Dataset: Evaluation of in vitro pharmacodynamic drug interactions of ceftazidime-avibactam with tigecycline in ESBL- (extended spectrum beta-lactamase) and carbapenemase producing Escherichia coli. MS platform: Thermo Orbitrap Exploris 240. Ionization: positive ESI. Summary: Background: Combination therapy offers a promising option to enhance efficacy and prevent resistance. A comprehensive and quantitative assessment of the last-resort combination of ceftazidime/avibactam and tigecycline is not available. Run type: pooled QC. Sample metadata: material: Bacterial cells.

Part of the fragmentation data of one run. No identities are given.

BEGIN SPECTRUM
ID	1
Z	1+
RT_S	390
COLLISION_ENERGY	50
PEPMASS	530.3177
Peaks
72.0809 [1000]
70.0653 [807]
171.0757 [358]
68.0545 [355]
84.0810 [346]
END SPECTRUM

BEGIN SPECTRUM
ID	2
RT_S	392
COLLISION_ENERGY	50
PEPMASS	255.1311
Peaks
255.1334 [1000]
142.0473 [940]
70.0651 [767]
86.0964 [306]
211.1046 [292]
END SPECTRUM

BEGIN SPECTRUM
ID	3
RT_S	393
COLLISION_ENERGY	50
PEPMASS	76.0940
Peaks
59.0675 [1000]
76.0941 [823]
60.0673 [142]
58.0648 [51]
42.0330 [25]
END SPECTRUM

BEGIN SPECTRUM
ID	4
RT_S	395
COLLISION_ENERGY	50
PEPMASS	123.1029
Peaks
76.0941 [1000]
59.0676 [188]
END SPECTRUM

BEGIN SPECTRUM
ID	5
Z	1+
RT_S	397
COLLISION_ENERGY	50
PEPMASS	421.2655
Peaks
295.7232 [1000]
322.1819 [988]
55.0078 [870]
112.0541 [858]
END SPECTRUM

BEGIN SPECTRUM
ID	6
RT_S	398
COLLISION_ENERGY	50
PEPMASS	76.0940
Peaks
59.0675 [1000]
76.0941 [815]
60.0673 [128]
42.0328 [20]
END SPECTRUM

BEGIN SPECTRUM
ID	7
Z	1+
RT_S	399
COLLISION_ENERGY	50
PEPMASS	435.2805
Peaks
120.0809 [1000]
70.0652 [961]
86.0966 [897]
72.0808 [830]
263.9111 [696]
END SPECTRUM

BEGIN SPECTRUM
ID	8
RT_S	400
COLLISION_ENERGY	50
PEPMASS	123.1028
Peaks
76.0941 [1000]
59.0675 [178]
123.1031 [23]
END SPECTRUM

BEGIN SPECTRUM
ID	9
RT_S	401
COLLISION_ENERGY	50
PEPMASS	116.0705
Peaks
70.0650 [1000]
116.0705 [224]
END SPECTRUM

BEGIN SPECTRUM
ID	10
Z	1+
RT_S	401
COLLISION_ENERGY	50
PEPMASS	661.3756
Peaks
228.4289 [1000]
70.0651 [722]
228.3983 [367]
183.1497 [281]
224.4587 [162]
185.7052 [160]
85.7820 [146]
93.7984 [146]
END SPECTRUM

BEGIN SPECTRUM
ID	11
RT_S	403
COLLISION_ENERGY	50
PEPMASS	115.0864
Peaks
70.0650 [1000]
115.0864 [63]
END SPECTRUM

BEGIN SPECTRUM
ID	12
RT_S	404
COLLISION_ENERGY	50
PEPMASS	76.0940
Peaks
59.0676 [1000]
76.0941 [833]
60.0673 [113]
58.0650 [25]
END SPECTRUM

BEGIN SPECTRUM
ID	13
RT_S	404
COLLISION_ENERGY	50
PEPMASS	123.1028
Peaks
76.0941 [1000]
59.0676 [176]
123.1031 [27]
END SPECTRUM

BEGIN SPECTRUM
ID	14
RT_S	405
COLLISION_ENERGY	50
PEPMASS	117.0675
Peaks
71.0683 [1000]
70.0650 [291]
72.0807 [32]
END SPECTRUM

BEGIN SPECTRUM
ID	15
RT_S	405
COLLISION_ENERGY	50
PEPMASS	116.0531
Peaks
70.0650 [1000]
END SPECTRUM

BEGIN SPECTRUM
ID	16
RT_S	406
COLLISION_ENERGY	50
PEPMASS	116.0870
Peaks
70.0650 [1000]
END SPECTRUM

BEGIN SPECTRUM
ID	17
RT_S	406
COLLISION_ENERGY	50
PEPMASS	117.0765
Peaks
71.0683 [1000]
70.0651 [284]
117.0741 [261]
72.0808 [22]
END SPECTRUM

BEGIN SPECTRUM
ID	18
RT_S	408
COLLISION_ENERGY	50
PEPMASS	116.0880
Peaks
70.0650 [1000]
END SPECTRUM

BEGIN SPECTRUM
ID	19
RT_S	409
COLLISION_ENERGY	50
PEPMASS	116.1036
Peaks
70.0650 [1000]
END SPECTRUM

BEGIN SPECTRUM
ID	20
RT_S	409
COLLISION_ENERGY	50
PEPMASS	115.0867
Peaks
70.0650 [1000]
END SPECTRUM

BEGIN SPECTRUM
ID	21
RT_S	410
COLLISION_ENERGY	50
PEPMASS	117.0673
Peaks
71.0683 [1000]
70.0650 [294]
END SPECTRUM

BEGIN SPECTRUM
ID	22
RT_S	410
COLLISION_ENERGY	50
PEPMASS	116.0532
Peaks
70.0650 [1000]
END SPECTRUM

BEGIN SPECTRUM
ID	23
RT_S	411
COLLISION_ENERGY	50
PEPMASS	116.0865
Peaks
70.0650 [1000]
END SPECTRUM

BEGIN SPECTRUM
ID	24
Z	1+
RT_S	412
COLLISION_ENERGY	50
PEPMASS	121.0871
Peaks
74.0784 [1000]
121.0872 [185]
END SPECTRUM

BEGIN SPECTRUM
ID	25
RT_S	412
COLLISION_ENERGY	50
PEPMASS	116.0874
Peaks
70.0650 [1000]
END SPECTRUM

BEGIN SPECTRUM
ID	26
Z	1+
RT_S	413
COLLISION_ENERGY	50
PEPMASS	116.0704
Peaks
70.0650 [1000]
116.0705 [221]
END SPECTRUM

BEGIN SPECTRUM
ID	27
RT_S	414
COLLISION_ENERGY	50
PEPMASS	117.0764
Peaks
71.0683 [1000]
70.0650 [293]
117.0741 [247]
END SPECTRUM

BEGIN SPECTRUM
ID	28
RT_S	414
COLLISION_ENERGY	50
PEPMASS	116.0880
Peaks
70.0650 [1000]
END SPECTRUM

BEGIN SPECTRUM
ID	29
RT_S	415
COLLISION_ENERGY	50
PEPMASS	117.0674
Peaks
71.0683 [1000]
70.0650 [291]
END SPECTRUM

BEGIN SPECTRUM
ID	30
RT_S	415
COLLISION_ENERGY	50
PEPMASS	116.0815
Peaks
70.0650 [1000]
END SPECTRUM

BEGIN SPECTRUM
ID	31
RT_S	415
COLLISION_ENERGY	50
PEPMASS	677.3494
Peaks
221.0927 [1000]
318.1450 [927]
175.0867 [575]
72.0807 [421]
95.0494 [343]
86.0962 [339]
183.1810 [296]
END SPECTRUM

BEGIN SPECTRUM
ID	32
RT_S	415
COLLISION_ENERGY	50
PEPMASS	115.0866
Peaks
70.0650 [1000]
END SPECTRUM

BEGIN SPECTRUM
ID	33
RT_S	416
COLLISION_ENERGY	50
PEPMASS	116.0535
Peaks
70.0650 [1000]
END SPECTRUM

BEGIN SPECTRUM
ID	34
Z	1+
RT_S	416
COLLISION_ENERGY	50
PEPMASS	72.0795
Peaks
55.0541 [1000]
72.0807 [884]
57.0572 [149]
END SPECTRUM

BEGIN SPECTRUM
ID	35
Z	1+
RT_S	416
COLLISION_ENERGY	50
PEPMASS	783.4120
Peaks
136.0758 [1000]
86.0967 [821]
249.1597 [391]
142.8127 [224]
END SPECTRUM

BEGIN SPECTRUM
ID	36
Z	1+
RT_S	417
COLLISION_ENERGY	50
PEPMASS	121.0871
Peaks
74.0784 [1000]
121.0872 [181]
END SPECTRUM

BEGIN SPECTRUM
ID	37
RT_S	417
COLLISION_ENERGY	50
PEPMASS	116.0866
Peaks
70.0650 [1000]
END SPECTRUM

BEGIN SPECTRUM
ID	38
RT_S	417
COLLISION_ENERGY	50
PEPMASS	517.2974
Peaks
228.4178 [1000]
251.9281 [176]
238.5260 [161]
66.1561 [157]
56.6152 [154]
80.0753 [153]
63.3864 [145]
END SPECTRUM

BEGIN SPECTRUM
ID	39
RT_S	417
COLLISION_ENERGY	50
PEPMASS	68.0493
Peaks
68.0494 [1000]
41.0384 [47]
END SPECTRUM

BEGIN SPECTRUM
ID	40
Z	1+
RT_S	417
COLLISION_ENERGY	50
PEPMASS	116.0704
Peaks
70.0650 [1000]
116.0705 [237]
END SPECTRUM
